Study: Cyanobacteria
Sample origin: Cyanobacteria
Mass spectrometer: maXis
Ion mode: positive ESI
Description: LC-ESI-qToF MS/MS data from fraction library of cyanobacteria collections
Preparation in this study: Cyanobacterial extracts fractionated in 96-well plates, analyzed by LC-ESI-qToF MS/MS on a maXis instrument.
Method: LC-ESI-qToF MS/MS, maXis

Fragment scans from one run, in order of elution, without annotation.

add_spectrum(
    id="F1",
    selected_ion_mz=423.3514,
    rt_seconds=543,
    mz=[131.1189, 133.1358, 137.1666, 145.1391, 147.1517, 151.1112, 161.1714, 163.1014, 177.1437, 189.1375, 190.1435, 191.1553, 203.1491, 205.1798, 217.1759, 227.0129, 231.1888, 250.1639, 270.2242, 271.2321, 288.9803, 289.3326, 295.2774, 370.3696, 377.3240, 383.3798, 384.8271],
    rel_int=[475, 465, 475, 424, 647, 808, 1000, 485, 394, 889, 424, 343, 424, 525, 374, 253, 414, 404, 434, 828, 475, 455, 515, 475, 374, 394, 455]
)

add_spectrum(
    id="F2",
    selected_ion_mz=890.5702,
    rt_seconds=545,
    mz=[141.1879, 145.1083, 151.1875, 154.1292, 161.1050, 199.1426, 292.3280, 362.2815, 405.4010, 423.5067, 429.5074, 441.4843, 447.4634, 449.4900, 451.4601, 452.5155, 453.4673, 465.4871, 466.7945, 491.5531, 492.5656, 494.8022, 537.5708, 603.6375, 610.6027, 614.6147, 615.6195, 616.6168, 617.6251, 655.6658, 825.9547, 847.9661, 850.0068, 880.0253, 887.0070, 887.9932],
    rel_int=[97, 100, 106, 108, 100, 104, 102, 108, 124, 164, 173, 108, 115, 148, 122, 106, 102, 177, 106, 186, 119, 102, 102, 119, 108, 1000, 526, 175, 128, 102, 119, 108, 170, 128, 210, 193]
)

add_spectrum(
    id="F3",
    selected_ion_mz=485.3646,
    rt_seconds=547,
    mz=[122.1622, 211.1625, 227.0577, 241.2764, 282.0320, 315.3014, 323.3910, 331.3801, 348.1965, 349.3230, 366.6746, 387.3799, 434.4832, 439.4877, 446.4824, 452.5051, 454.4764, 462.4901, 471.5675, 481.9997, 482.7736, 483.0580],
    rel_int=[724, 793, 638, 862, 655, 603, 603, 638, 655, 844, 621, 810, 655, 1000, 948, 810, 621, 707, 707, 810, 621, 776]
)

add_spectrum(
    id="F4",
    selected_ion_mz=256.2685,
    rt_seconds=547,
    mz=[58.0159, 100.1229, 173.1748, 213.1132, 215.0268, 227.2670],
    rel_int=[862, 1000, 896, 776, 689, 638]
)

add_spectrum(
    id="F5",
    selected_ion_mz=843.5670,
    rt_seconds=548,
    mz=[151.1550, 153.1317, 159.1915, 187.2369, 211.2515, 218.1587, 226.8321, 227.0630, 248.2613, 254.2155, 315.1625, 381.4537, 397.4777, 399.4649, 403.4496, 411.5026, 413.5026, 441.5227, 493.5258, 519.5641, 520.5401, 539.5842, 540.5683, 549.5521, 550.6400, 561.1442, 567.5911, 569.5961, 577.5841, 695.7601, 819.9264, 823.9329, 837.4161, 840.9322, 840.9974, 841.9111],
    rel_int=[380, 287, 667, 721, 357, 349, 302, 357, 287, 295, 287, 287, 310, 372, 341, 295, 333, 287, 287, 295, 295, 551, 302, 341, 295, 295, 1000, 326, 318, 287, 295, 318, 364, 419, 372, 496]
)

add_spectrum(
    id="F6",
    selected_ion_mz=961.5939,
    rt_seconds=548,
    mz=[75.0833, 217.1015, 273.1754, 385.3595, 386.4310, 401.4488, 440.3606, 441.5102, 448.4180, 449.4884, 450.4913, 496.5909, 539.5181, 551.6320, 610.7626, 685.1779, 685.6729, 686.6769, 687.6730, 869.9282, 871.9352, 896.0136, 915.9852, 916.9924, 917.9860, 918.0208, 919.0426, 922.0112, 922.9901, 923.0401, 924.0203, 939.9885, 945.0435, 958.0466, 959.9951, 960.0434],
    rel_int=[119, 98, 88, 88, 92, 86, 88, 108, 98, 135, 100, 98, 88, 86, 92, 111, 1000, 461, 202, 140, 111, 111, 234, 240, 150, 86, 117, 225, 123, 115, 121, 94, 86, 140, 156, 125]
)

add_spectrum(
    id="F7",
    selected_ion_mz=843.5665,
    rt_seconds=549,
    mz=[109.1168, 142.1470, 145.1701, 147.1904, 151.1501, 177.1770, 201.1893, 207.0081, 207.1685, 231.2578, 259.2263, 299.2426, 342.4171, 358.3764, 363.1140, 373.4555, 399.4832, 411.4939, 429.4629, 465.5331, 478.5298, 494.8268, 539.6059, 559.6173, 564.5305, 566.5851, 567.5815, 569.6028, 571.6016, 574.5881, 637.7642, 840.9965, 841.4592, 841.9249, 842.0065, 843.5740],
    rel_int=[355, 333, 326, 290, 370, 348, 304, 312, 362, 435, 326, 290, 326, 297, 326, 290, 486, 391, 283, 370, 283, 319, 319, 362, 326, 297, 1000, 341, 326, 326, 326, 399, 290, 283, 536, 370]
)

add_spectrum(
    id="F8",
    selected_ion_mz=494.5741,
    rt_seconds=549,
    mz=[99.0224, 157.1635, 199.1362, 202.1421, 207.1055, 227.0611, 250.2539, 284.3258, 289.2918, 335.3079, 369.3313, 369.3696, 427.9296, 439.9972, 447.9796, 452.0294, 453.4951, 455.3580, 456.4717, 456.5015, 459.4837, 473.5089, 476.5287, 478.4819, 492.5535, 492.8009],
    rel_int=[698, 651, 921, 603, 746, 619, 651, 889, 698, 666, 666, 556, 556, 794, 635, 635, 682, 714, 730, 730, 603, 746, 571, 810, 429, 1000]
)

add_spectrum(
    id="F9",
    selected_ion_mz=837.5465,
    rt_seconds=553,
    mz=[121.1007, 191.1791, 201.1633, 216.9268, 273.1785, 273.2220, 275.2416, 285.0371, 285.1457, 287.0552, 300.0145, 319.1781, 362.2449, 385.2316, 409.2706, 410.2678, 411.2841, 413.3118, 415.2821, 423.2885, 495.5655, 498.8908, 505.3288, 540.9190, 545.3011, 555.3517, 562.3058, 563.3026, 770.8958, 773.4010, 785.5811, 819.5604, 821.5317, 834.5633, 835.5489, 837.5382],
    rel_int=[115, 105, 99, 113, 99, 314, 99, 167, 95, 173, 95, 95, 93, 153, 109, 115, 109, 97, 150, 97, 93, 126, 103, 97, 95, 101, 109, 357, 120, 95, 101, 132, 122, 196, 283, 1000]
)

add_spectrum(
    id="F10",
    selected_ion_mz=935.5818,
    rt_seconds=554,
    mz=[215.1803, 233.2270, 259.2713, 275.1525, 282.2226, 297.0983, 320.8586, 382.3152, 481.4717, 507.3401, 512.0129, 523.5793, 525.2977, 527.2427, 541.2777, 571.3224, 574.2732, 583.3589, 615.2646, 617.2729, 618.3143, 655.2900, 657.3295, 670.3851, 719.9073, 869.5339, 891.5601, 891.6039, 893.5258, 903.4454, 912.0983, 916.5456, 931.5166, 931.5578, 933.5468, 933.5843],
    rel_int=[398, 417, 417, 417, 370, 417, 444, 380, 380, 370, 389, 370, 407, 389, 398, 472, 519, 444, 472, 694, 370, 380, 565, 407, 454, 491, 722, 454, 444, 435, 417, 389, 620, 454, 472, 1000]
)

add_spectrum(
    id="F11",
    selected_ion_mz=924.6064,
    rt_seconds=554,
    mz=[176.0686, 185.1350, 189.0852, 189.1673, 193.1186, 199.0659, 203.0307, 205.0862, 220.9287, 257.2235, 265.9668, 277.1071, 298.2796, 329.2261, 336.2362, 350.3403, 397.2617, 407.2672, 465.2301, 473.2678, 481.2947, 498.8984, 503.3760, 506.7888, 583.3589, 678.0001, 877.5458, 881.5538, 887.5615, 920.5621, 921.5644, 922.0074, 922.5269, 922.5745, 923.0118, 924.5947],
    rel_int=[137, 149, 137, 175, 146, 131, 134, 140, 137, 140, 160, 131, 143, 163, 152, 137, 149, 143, 152, 155, 216, 152, 134, 134, 143, 169, 283, 300, 143, 169, 230, 679, 169, 140, 324, 1000]
)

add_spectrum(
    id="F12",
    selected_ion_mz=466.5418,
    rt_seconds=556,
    mz=[136.1267, 171.0661, 193.0552, 222.1465, 242.2857, 257.2310, 271.1584, 315.9262, 323.2054, 330.1371, 363.7545, 367.1445, 386.1662, 425.2690, 446.2650, 460.1875, 460.3327, 463.2693, 463.3052, 463.7851, 464.3215],
    rel_int=[553, 592, 592, 513, 934, 513, 698, 566, 592, 474, 474, 460, 474, 460, 724, 566, 606, 434, 1000, 474, 526]
)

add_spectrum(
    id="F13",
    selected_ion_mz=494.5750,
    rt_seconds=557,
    mz=[111.0424, 149.0933, 150.1255, 155.0943, 157.0985, 167.0885, 171.1155, 203.1784, 242.2883, 254.1599, 257.2342, 258.2407, 283.2738, 296.1560, 300.2148, 356.9127, 379.1894, 384.9274, 407.1167, 426.1067, 447.2820, 448.2923, 453.7717, 455.3247, 472.2845, 473.7432, 476.7587, 479.7828, 482.2892, 482.7833, 484.7658, 489.9112, 490.9646, 491.3331, 492.3105],
    rel_int=[512, 430, 477, 733, 442, 454, 454, 407, 314, 477, 465, 500, 419, 605, 489, 442, 407, 407, 454, 430, 1000, 419, 407, 477, 558, 651, 814, 395, 628, 512, 512, 465, 430, 337, 454]
)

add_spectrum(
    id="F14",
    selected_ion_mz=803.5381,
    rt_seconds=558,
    mz=[118.9443, 121.0992, 144.9666, 147.1122, 162.1069, 163.0763, 163.1470, 165.0904, 187.1445, 201.1637, 202.1725, 214.1692, 215.1765, 217.1879, 217.2172, 240.1834, 242.2029, 255.2130, 257.2268, 257.2820, 258.2309, 263.1604, 269.2227, 270.2295, 296.1490, 336.2438, 365.2096, 394.2925, 470.3486, 503.2778, 547.3011, 623.3928, 653.4424, 785.5309, 786.5061, 801.5905],
    rel_int=[61, 53, 59, 70, 55, 51, 79, 60, 53, 52, 53, 111, 230, 51, 70, 49, 83, 227, 1000, 60, 207, 62, 52, 51, 55, 53, 59, 53, 61, 203, 78, 51, 59, 60, 75, 53]
)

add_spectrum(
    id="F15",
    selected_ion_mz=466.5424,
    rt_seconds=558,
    mz=[137.1387, 151.0731, 172.1010, 191.1105, 197.1304, 201.1663, 209.0759, 229.0184, 242.2854, 257.0330, 265.9638, 315.0635, 325.1655, 337.1531, 339.2247, 442.8490, 451.3539, 455.2990, 463.3145, 463.3650, 464.2774, 466.5361],
    rel_int=[55, 57, 74, 62, 46, 48, 45, 39, 95, 45, 42, 44, 46, 48, 55, 42, 48, 51, 37, 62, 76, 1000]
)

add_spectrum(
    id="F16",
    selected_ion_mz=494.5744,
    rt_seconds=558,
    mz=[128.0598, 147.1120, 149.0617, 153.0266, 159.0879, 171.1207, 226.9499, 242.2983, 257.2309, 275.2319, 277.9262, 287.9185, 288.9224, 329.1577, 412.1880, 415.7231, 420.2518, 431.2450, 433.2560, 447.2998, 455.3238, 457.2504, 457.3355, 461.2982, 463.7721, 473.2710, 477.2831, 489.8097, 491.3095, 492.3385, 492.3898, 492.5416, 494.5680],
    rel_int=[70, 81, 91, 80, 99, 97, 99, 72, 78, 83, 89, 99, 83, 76, 86, 70, 70, 93, 93, 76, 68, 99, 74, 80, 76, 83, 89, 81, 66, 50, 121, 87, 1000]
)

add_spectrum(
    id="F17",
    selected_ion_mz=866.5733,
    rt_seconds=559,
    mz=[145.0983, 152.0784, 167.1397, 177.1212, 180.0680, 187.1461, 205.1831, 217.0851, 217.1261, 227.1877, 255.2109, 257.2227, 258.2321, 269.2290, 275.2368, 312.2082, 393.2928, 427.2811, 441.2543, 492.2677, 510.2939, 550.3069, 551.3154, 576.2613, 588.3290, 589.4554, 590.2864, 729.8846, 818.5869, 834.5381, 835.5139, 847.5739, 853.4886, 854.5059, 863.5306, 864.5873],
    rel_int=[92, 96, 101, 105, 121, 107, 98, 90, 90, 94, 127, 351, 109, 148, 114, 105, 101, 206, 98, 228, 145, 136, 112, 98, 130, 94, 92, 105, 96, 92, 103, 112, 170, 110, 141, 1000]
)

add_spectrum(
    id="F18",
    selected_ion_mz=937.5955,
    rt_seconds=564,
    mz=[161.1336, 187.1470, 205.0519, 226.9547, 229.0242, 245.2314, 257.2433, 258.2274, 263.1310, 285.1455, 290.1411, 343.1136, 393.3756, 447.2527, 449.2602, 477.3059, 482.2491, 500.2103, 506.2580, 555.2904, 567.1292, 583.2624, 619.3289, 662.3187, 671.3899, 773.8766, 833.5620, 858.5292, 878.2586, 892.5616, 895.6074, 896.0779, 923.5728, 933.6043, 934.2661, 935.5617],
    rel_int=[142, 153, 133, 153, 127, 174, 133, 130, 130, 142, 127, 136, 171, 233, 177, 136, 127, 127, 127, 130, 127, 150, 142, 159, 127, 130, 133, 145, 142, 209, 136, 133, 195, 189, 153, 1000]
)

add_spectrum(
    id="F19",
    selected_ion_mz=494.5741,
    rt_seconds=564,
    mz=[151.1120, 164.0739, 171.1126, 226.9446, 242.2887, 288.9235, 299.1497, 346.0840, 351.3242, 380.2242, 386.2476, 420.2635, 445.2767, 446.7604, 450.8714, 453.3724, 454.2882, 459.7935, 477.2273, 491.2328, 492.5587],
    rel_int=[506, 557, 481, 443, 468, 481, 620, 443, 493, 760, 709, 531, 456, 557, 443, 683, 506, 570, 519, 468, 1000]
)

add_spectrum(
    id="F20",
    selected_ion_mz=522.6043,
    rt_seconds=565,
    mz=[98.9655, 155.0643, 163.1499, 173.1494, 184.8832, 201.1689, 214.1538, 295.0811, 297.0433, 323.0762, 328.2156, 339.1620, 366.2216, 379.2741, 407.2446, 425.2602, 438.9912, 456.9265, 463.3773, 468.7654, 472.7900, 473.8292, 474.7307, 479.2750, 491.2903, 499.9702, 513.7844, 520.5853, 520.8077, 522.5984],
    rel_int=[107, 73, 92, 66, 69, 101, 105, 92, 81, 75, 96, 67, 105, 77, 92, 84, 75, 73, 66, 69, 69, 90, 90, 90, 107, 73, 92, 88, 66, 1000]
)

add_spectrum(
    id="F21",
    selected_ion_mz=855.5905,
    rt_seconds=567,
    mz=[153.0535, 163.1472, 173.1322, 175.1490, 187.1506, 271.2435, 275.2417, 276.2396, 351.1601, 379.2684, 381.2794, 382.2801, 412.2967, 425.2632, 426.2753, 427.2790, 428.2802, 429.2985, 431.2692, 443.2817, 444.2832, 449.2712, 451.2851, 562.3177, 579.3334, 580.3331, 649.8192, 819.5457, 820.5435, 837.5660, 838.5707, 839.5649, 840.5761, 851.5742, 852.5659, 853.5593],
    rel_int=[97, 112, 110, 126, 103, 122, 163, 106, 122, 159, 168, 159, 95, 103, 153, 248, 97, 132, 115, 162, 112, 103, 193, 112, 185, 93, 93, 152, 162, 1000, 484, 196, 95, 206, 142, 282]
)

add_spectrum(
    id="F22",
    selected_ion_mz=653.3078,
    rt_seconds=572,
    mz=[159.0432, 210.2245, 227.1916, 254.2547, 280.2661, 349.3253, 401.3599, 421.4323, 422.4445, 449.4366, 451.4731, 452.4268, 466.4518, 467.4747, 476.4593, 503.4786, 504.4783, 506.5253, 521.5285, 521.5727, 538.5114, 549.5416, 550.5460, 551.5206, 565.5493, 566.5454, 576.5303, 593.5469, 593.6257, 594.5643, 601.6311, 607.6225, 609.6017, 631.7299, 635.5804, 635.8293],
    rel_int=[298, 273, 329, 335, 360, 317, 267, 304, 466, 255, 255, 261, 615, 298, 261, 441, 329, 348, 1000, 547, 435, 864, 373, 596, 429, 429, 342, 342, 292, 491, 348, 273, 298, 292, 752, 280]
)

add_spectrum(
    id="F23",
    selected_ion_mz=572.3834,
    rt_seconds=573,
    mz=[76.0846, 134.1181, 146.1792, 147.1508, 161.2044, 163.1412, 165.1664, 165.2073, 171.1890, 187.2361, 209.2298, 227.0614, 228.1998, 239.2113, 241.2119, 252.2207, 257.1035, 268.2217, 269.2222, 296.2664, 297.2661, 298.2074, 390.0306, 390.3964, 415.6506, 438.5057, 449.3731, 484.5291, 495.5635, 514.4975, 526.5859, 528.5848, 529.6002, 569.5714, 569.6580, 570.5812],
    rel_int=[278, 225, 260, 248, 296, 296, 266, 237, 248, 278, 248, 231, 325, 248, 266, 254, 266, 982, 473, 1000, 645, 272, 231, 290, 237, 302, 242, 278, 319, 349, 408, 242, 284, 769, 302, 568]
)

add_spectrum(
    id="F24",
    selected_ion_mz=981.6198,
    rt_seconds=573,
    mz=[131.1491, 159.0331, 169.1583, 203.2378, 205.8172, 213.2514, 227.0554, 237.1910, 329.2912, 428.4880, 435.4388, 440.3710, 461.5233, 478.4704, 496.5434, 507.4529, 509.5179, 510.5294, 511.5396, 550.5844, 568.5677, 606.5432, 709.1963, 727.7866, 798.8204, 907.9003, 935.9831, 937.0037, 938.0032, 939.0072, 939.3287, 939.9835, 940.0302, 940.9844, 978.0227, 980.0399],
    rel_int=[341, 371, 417, 326, 295, 295, 318, 341, 386, 409, 311, 295, 311, 341, 295, 386, 265, 265, 265, 288, 333, 333, 273, 341, 265, 250, 394, 242, 1000, 704, 273, 402, 704, 227, 265, 530]
)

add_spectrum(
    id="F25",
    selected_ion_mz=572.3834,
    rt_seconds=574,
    mz=[75.0878, 101.0500, 186.1807, 214.2659, 223.1935, 223.2143, 224.2356, 252.2234, 254.2292, 267.2078, 268.2197, 268.2570, 269.2282, 270.2426, 296.2664, 297.2689, 308.2674, 312.0780, 341.3127, 409.4120, 486.4723, 499.9739, 504.5424, 507.0047, 529.4857, 529.5915, 537.0294, 541.5969, 542.7511, 549.5573, 560.4609, 569.5715, 570.5750, 570.6331],
    rel_int=[204, 183, 167, 173, 183, 136, 133, 167, 139, 177, 372, 133, 161, 158, 848, 201, 139, 136, 167, 142, 177, 133, 152, 180, 186, 136, 164, 204, 146, 139, 139, 1000, 285, 161]
)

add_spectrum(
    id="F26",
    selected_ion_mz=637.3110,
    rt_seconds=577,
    mz=[227.0120, 351.2396, 363.0117, 372.2986, 423.3480, 431.0221, 433.3503, 435.7361, 458.3895, 473.3570, 474.3452, 476.3434, 485.3558, 486.3232, 499.0320, 499.3520, 502.4558, 519.3948, 522.3568, 550.4233, 551.5272, 559.4069, 560.4113, 569.4481, 587.4158, 587.6599, 588.4122, 591.4303, 594.5269, 616.0834, 619.4460, 620.4434, 626.7316, 631.5814, 634.6208, 635.5583],
    rel_int=[225, 135, 357, 137, 132, 246, 158, 153, 161, 334, 376, 176, 161, 163, 145, 231, 135, 218, 148, 174, 137, 829, 1000, 238, 446, 155, 155, 132, 132, 148, 813, 552, 135, 329, 199, 135]
)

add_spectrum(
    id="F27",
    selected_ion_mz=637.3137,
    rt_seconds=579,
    mz=[227.0646, 363.1091, 407.4088, 431.1320, 445.4302, 459.4425, 460.4443, 473.4722, 474.4777, 476.4592, 486.4465, 487.4630, 487.4972, 499.4594, 500.4659, 503.4857, 504.4729, 517.4803, 519.5038, 520.5003, 531.5026, 545.5278, 549.5532, 550.5735, 559.5482, 560.5545, 561.5553, 577.5746, 587.5585, 588.5613, 605.5876, 610.5930, 619.6010, 620.6033, 621.6024, 635.7683],
    rel_int=[81, 107, 59, 114, 65, 151, 92, 233, 109, 59, 125, 56, 62, 108, 112, 125, 85, 52, 65, 59, 61, 57, 138, 74, 856, 382, 154, 97, 211, 169, 68, 53, 1000, 407, 83, 61]
)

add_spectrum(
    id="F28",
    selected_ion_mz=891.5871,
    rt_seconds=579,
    mz=[153.1299, 159.0401, 173.1055, 187.1287, 194.2227, 213.8354, 227.0676, 229.2771, 251.1975, 320.1631, 346.3346, 361.4030, 379.3780, 391.3088, 393.4851, 413.4774, 449.4939, 453.4886, 464.4942, 465.2173, 465.5296, 466.5331, 504.4762, 549.5218, 557.6098, 610.5880, 615.6257, 615.6603, 620.6841, 789.8284, 840.5391, 853.9941, 884.8627, 888.0232, 888.9955, 889.9938],
    rel_int=[42, 40, 46, 40, 43, 39, 46, 59, 43, 40, 40, 43, 39, 41, 44, 43, 142, 39, 51, 46, 1000, 192, 41, 41, 52, 44, 49, 39, 43, 43, 42, 47, 44, 76, 62, 103]
)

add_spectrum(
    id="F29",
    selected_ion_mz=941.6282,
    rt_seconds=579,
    mz=[110.0885, 139.1445, 147.1925, 154.1342, 179.1562, 185.2327, 195.2207, 255.0552, 299.1982, 301.2185, 302.2197, 405.4411, 407.4567, 424.4997, 436.3861, 464.4962, 471.5514, 558.4336, 573.5704, 575.5984, 576.5818, 592.6295, 605.6641, 621.6509, 831.9267, 849.9637, 850.9422, 879.0065, 895.2562, 896.0452, 896.9726, 905.9964, 925.0136, 938.0200, 938.0732, 940.0259],
    rel_int=[414, 486, 396, 459, 432, 396, 405, 451, 576, 684, 522, 558, 801, 459, 396, 459, 459, 540, 775, 675, 613, 414, 396, 766, 640, 829, 549, 396, 459, 558, 531, 1000, 423, 649, 631, 514]
)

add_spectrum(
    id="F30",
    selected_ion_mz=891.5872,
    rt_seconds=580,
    mz=[144.1816, 171.2083, 173.1098, 191.2037, 263.7209, 275.3323, 281.2365, 301.3621, 312.2334, 373.3605, 375.4367, 384.9856, 395.4101, 425.1270, 431.1201, 442.4783, 449.4892, 450.5023, 465.4796, 465.5281, 466.5356, 467.5457, 468.5444, 486.4767, 490.5510, 549.5538, 573.5671, 581.6165, 593.6663, 617.6567, 618.6482, 847.9188, 849.9910, 876.9973, 889.0158, 889.9579],
    rel_int=[43, 50, 47, 49, 44, 41, 46, 44, 40, 41, 51, 43, 44, 44, 45, 54, 140, 61, 62, 1000, 302, 64, 40, 41, 47, 46, 52, 40, 48, 76, 41, 43, 45, 50, 52, 49]
)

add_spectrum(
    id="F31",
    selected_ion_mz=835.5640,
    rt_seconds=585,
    mz=[133.1016, 153.0609, 210.1505, 212.1634, 231.1072, 239.1454, 253.1611, 283.0627, 284.0712, 285.0759, 287.2027, 288.1783, 389.2436, 409.2741, 412.2951, 413.3076, 427.2789, 429.2629, 430.2573, 441.3093, 464.2775, 521.3865, 527.2974, 558.2800, 559.3013, 561.3248, 634.8722, 634.9590, 702.8748, 795.5298, 817.5432, 818.5360, 831.5445, 832.5245, 832.5745, 833.5237],
    rel_int=[291, 324, 296, 263, 307, 279, 279, 872, 335, 1000, 274, 296, 380, 441, 788, 313, 307, 419, 268, 296, 347, 274, 291, 268, 604, 447, 430, 274, 363, 291, 319, 319, 380, 413, 559, 721]
)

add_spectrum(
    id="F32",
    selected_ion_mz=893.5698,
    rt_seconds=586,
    mz=[119.0846, 149.1374, 173.0188, 173.1307, 175.1501, 194.1353, 201.1634, 226.9542, 257.2262, 258.2307, 268.1432, 275.2379, 449.2683, 450.2711, 451.2994, 465.2971, 466.3100, 467.3054, 543.2716, 555.2710, 573.2862, 574.2899, 575.2980, 577.3053, 615.2504, 829.5135, 847.5267, 848.5229, 849.5273, 855.5195, 857.5577, 879.6085, 889.5508, 890.5532, 891.5567, 893.5574],
    rel_int=[56, 66, 34, 45, 40, 41, 106, 34, 378, 109, 37, 132, 61, 115, 46, 165, 43, 72, 40, 72, 270, 181, 113, 40, 42, 65, 62, 49, 57, 46, 43, 34, 37, 70, 186, 1000]
)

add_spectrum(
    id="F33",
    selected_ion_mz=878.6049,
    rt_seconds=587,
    mz=[107.0810, 135.0770, 161.1285, 173.0241, 189.0938, 189.1661, 191.0639, 213.1274, 219.1784, 226.9557, 257.1546, 257.2272, 285.0717, 296.1391, 351.1311, 353.2526, 449.2569, 453.3032, 465.2742, 543.3180, 556.3146, 558.3216, 559.2995, 559.3367, 599.3046, 660.3907, 815.5208, 833.5665, 834.4507, 835.5332, 836.5475, 862.4955, 864.0334, 875.5474, 876.5459, 876.6650],
    rel_int=[152, 152, 152, 155, 149, 159, 162, 149, 169, 162, 149, 152, 165, 162, 145, 172, 301, 159, 149, 155, 159, 284, 145, 159, 149, 155, 209, 226, 186, 209, 209, 162, 186, 1000, 209, 152]
)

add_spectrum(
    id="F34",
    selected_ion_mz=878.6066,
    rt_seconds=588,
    mz=[134.1045, 145.1006, 152.0677, 163.1492, 173.0184, 175.0795, 177.0973, 183.1148, 189.1649, 215.1830, 226.9544, 240.0260, 246.0829, 257.2241, 258.2270, 284.0926, 303.0936, 313.2816, 434.2783, 449.2707, 466.3336, 478.3017, 495.5961, 557.3464, 558.3195, 559.3226, 590.3687, 599.3075, 600.3016, 602.3464, 603.3329, 603.3661, 680.4603, 814.5558, 875.5446, 876.5446],
    rel_int=[612, 306, 478, 471, 331, 306, 350, 331, 331, 319, 319, 395, 357, 701, 822, 408, 325, 338, 319, 370, 325, 331, 338, 395, 797, 350, 363, 357, 338, 663, 350, 631, 312, 459, 1000, 688]
)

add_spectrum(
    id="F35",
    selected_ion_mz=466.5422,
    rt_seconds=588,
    mz=[127.1491, 141.1222, 151.0826, 186.0730, 192.0247, 203.0192, 213.0367, 227.1725, 242.2847, 315.2291, 356.8142, 366.1186, 367.0904, 378.1971, 382.3810, 400.8122, 422.3959, 445.1086, 449.2921, 449.7859, 460.1097, 463.2985, 463.3466, 463.7798, 464.3028, 466.5361],
    rel_int=[51, 57, 63, 43, 54, 43, 46, 49, 59, 54, 51, 44, 46, 43, 49, 47, 60, 52, 53, 44, 43, 58, 39, 64, 42, 1000]
)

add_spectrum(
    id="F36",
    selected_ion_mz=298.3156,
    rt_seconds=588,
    mz=[145.1102, 160.1412, 184.8912, 192.9055],
    rel_int=[1000, 917, 854, 791]
)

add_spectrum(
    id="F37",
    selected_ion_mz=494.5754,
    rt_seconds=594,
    mz=[158.9648, 163.1881, 180.9882, 188.1450, 197.1387, 215.7823, 217.0295, 217.8072, 226.9537, 231.0801, 242.2828, 245.0509, 248.0854, 350.7839, 362.9310, 450.2735, 491.3083, 492.2528, 492.5575, 492.7784],
    rel_int=[768, 875, 768, 785, 875, 768, 625, 964, 732, 893, 643, 822, 661, 732, 822, 607, 643, 1000, 839, 768]
)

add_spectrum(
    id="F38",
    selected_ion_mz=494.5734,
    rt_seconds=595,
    mz=[139.0356, 184.8863, 189.1622, 209.1251, 225.0035, 226.9529, 235.0211, 242.2832, 243.1225, 293.0443, 346.7850, 350.3112, 357.0070, 383.8507, 408.1698, 409.0428, 431.8036, 444.3963, 449.2386, 457.2892, 470.7291, 490.5549, 491.2975, 491.3604, 492.3065, 492.5623, 494.5664],
    rel_int=[62, 60, 85, 57, 65, 73, 63, 78, 76, 63, 60, 62, 57, 63, 66, 84, 76, 68, 57, 89, 81, 82, 57, 40, 71, 52, 1000]
)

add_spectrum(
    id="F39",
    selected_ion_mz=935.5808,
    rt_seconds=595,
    mz=[152.0681, 165.1238, 172.0307, 197.1362, 223.1267, 226.9452, 229.1543, 299.0575, 351.1162, 387.1488, 417.2223, 448.2310, 449.2643, 460.3148, 462.1796, 478.3553, 482.3902, 507.2574, 508.6015, 538.3286, 572.2736, 641.3354, 657.3104, 663.3555, 673.4715, 808.8125, 867.5590, 870.4631, 892.5392, 893.5494, 931.0956, 931.5269, 932.5771, 933.5126, 933.5770, 935.5674],
    rel_int=[73, 80, 80, 82, 77, 75, 85, 73, 80, 75, 75, 85, 142, 75, 80, 71, 82, 82, 75, 77, 96, 75, 71, 71, 84, 75, 116, 71, 82, 281, 78, 75, 110, 107, 89, 1000]
)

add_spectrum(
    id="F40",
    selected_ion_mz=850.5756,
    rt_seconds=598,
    mz=[116.0644, 145.1056, 153.0515, 165.1265, 189.1733, 201.1582, 203.1816, 205.1671, 223.0733, 226.9484, 256.2205, 257.2235, 258.2506, 274.2263, 275.2451, 288.9365, 299.0577, 299.1472, 394.1707, 404.9436, 407.2618, 440.3237, 528.8859, 532.2324, 536.3221, 553.8486, 555.3250, 574.3216, 575.3218, 576.3298, 599.3021, 758.4817, 835.5444, 847.5486, 848.5373, 848.9137],
    rel_int=[255, 239, 222, 228, 572, 594, 233, 222, 311, 211, 228, 211, 267, 211, 211, 233, 267, 228, 239, 211, 350, 217, 283, 250, 300, 283, 294, 1000, 622, 439, 217, 255, 339, 439, 272, 300]
)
